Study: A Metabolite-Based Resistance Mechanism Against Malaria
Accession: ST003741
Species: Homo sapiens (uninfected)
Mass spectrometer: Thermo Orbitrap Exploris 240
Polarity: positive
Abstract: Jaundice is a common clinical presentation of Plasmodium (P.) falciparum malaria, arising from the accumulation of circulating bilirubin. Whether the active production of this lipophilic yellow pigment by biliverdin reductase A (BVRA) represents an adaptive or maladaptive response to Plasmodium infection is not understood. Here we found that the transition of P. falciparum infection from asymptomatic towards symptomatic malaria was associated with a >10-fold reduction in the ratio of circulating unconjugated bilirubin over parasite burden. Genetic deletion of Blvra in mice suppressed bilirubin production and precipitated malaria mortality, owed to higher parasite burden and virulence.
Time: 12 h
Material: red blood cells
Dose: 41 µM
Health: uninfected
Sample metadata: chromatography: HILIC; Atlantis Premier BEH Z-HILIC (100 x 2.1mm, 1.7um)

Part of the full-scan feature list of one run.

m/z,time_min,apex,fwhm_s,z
891.7619,16.74,6.3e5,4,-
893.4668,16.74,5.0e5,8,1
797.6316,16.74,4.7e5,9,-
842.8876,16.74,4.5e5,19,-
894.6436,16.74,4.0e5,9,1
760.3987,16.74,3.7e5,7,-
843.0547,16.74,3.7e5,4,-
894.8788,16.74,3.4e5,9,1
850.0532,16.74,2.9e5,11,-
801.8933,16.74,2.8e5,11,-
850.1675,16.74,2.6e5,35,-
805.4724,16.74,2.6e5,9,-
801.9987,16.74,2.6e5,6,-
887.2898,16.74,2.4e5,6,-
802.9970,16.74,2.4e5,12,-
807.7863,16.74,2.2e5,7,-
688.7300,16.74,1.5e5,7,-
758.2999,16.76,3.6e5,20,-
839.5535,16.76,3.5e5,18,2
846.4413,16.76,3.3e5,9,1
845.3301,16.76,3.2e5,6,-
843.1100,16.76,2.4e5,29,-
843.1645,16.76,2.2e5,13,-
801.7867,16.76,2.1e5,20,-
847.6077,16.76,1.9e5,8,-
794.1554,16.76,1.8e5,9,-
852.6628,16.76,1.7e5,13,-
798.7864,16.76,1.6e5,5,-
895.1716,16.76,1.4e5,6,-
893.1748,16.77,5.7e5,5,-
845.1087,16.77,4.9e5,12,1
797.9992,16.77,4.6e5,23,-
844.8860,16.77,4.2e5,18,-
894.7619,16.77,3.4e5,7,1
893.6449,16.77,3.0e5,15,-
800.7354,16.77,3.0e5,12,-
891.5841,16.77,2.9e5,14,-
800.3656,16.77,2.8e5,26,1
758.6504,16.77,2.7e5,23,-
841.9450,16.77,2.6e5,11,3
882.4651,16.77,2.3e5,18,-
895.9369,16.77,2.3e5,9,-
800.8406,16.77,2.2e5,20,-
887.1748,16.77,2.0e5,20,-
291.9761,16.77,1.4e5,8,-
891.8214,16.79,5.1e5,15,1
842.2196,16.79,4.6e5,13,1
800.6830,16.79,4.5e5,7,-
838.1645,16.79,3.4e5,42,-
839.6094,16.79,3.3e5,7,-
839.3319,16.79,2.4e5,11,-
757.7514,16.79,2.1e5,22,-
849.0523,16.79,1.8e5,18,-
721.0961,16.80,4.5e5,17,-
848.2188,16.80,2.6e5,6,-
756.3495,16.80,2.6e5,8,-
801.7333,16.80,2.5e5,10,-
721.4788,16.80,2.5e5,6,-
796.5246,16.80,2.0e5,8,-
756.5998,16.80,1.9e5,9,-
795.4203,16.80,1.8e5,16,-
760.7998,16.80,1.4e5,7,-
799.5260,16.82,6.0e5,15,-
838.8320,16.82,5.1e5,4,-
758.3999,16.82,4.8e5,18,-
759.2011,16.82,3.4e5,36,-
794.8939,16.82,2.8e5,24,-
892.4683,16.82,2.7e5,5,-
846.0512,16.82,2.4e5,21,-
839.0532,16.82,2.4e5,17,-
898.9377,16.82,2.0e5,8,-
851.5517,16.82,2.0e5,6,-
714.6417,16.82,1.9e5,12,-
813.1622,16.82,1.7e5,7,-
794.7364,16.83,3.9e5,8,-
888.2924,16.83,3.5e5,8,-
797.9463,16.83,3.0e5,6,-
892.5274,16.83,2.8e5,13,-
845.8280,16.83,2.2e5,7,-
846.7740,16.83,2.1e5,42,-
846.9955,16.83,1.6e5,16,-
793.0485,16.83,1.4e5,6,-
793.9983,16.85,2.5e5,38,-
800.1553,16.85,2.3e5,18,-
757.7014,16.85,2.2e5,13,-
798.9992,16.85,1.7e5,8,-
888.6447,16.85,1.5e5,6,-
761.3983,16.85,1.4e5,12,-
846.8302,16.86,3.1e5,6,-
889.5265,16.86,2.7e5,7,-
885.6323,16.86,2.5e5,5,-
714.5577,16.86,1.2e5,9,-
800.4723,16.88,3.7e5,18,-
799.8926,16.88,3.7e5,13,-
795.9994,16.88,3.1e5,12,-
887.9379,16.88,2.3e5,28,-
895.4656,16.88,1.4e5,11,-
757.0007,16.89,5.1e5,4,-
889.5863,16.89,3.4e5,25,-
837.9986,16.89,2.9e5,6,-
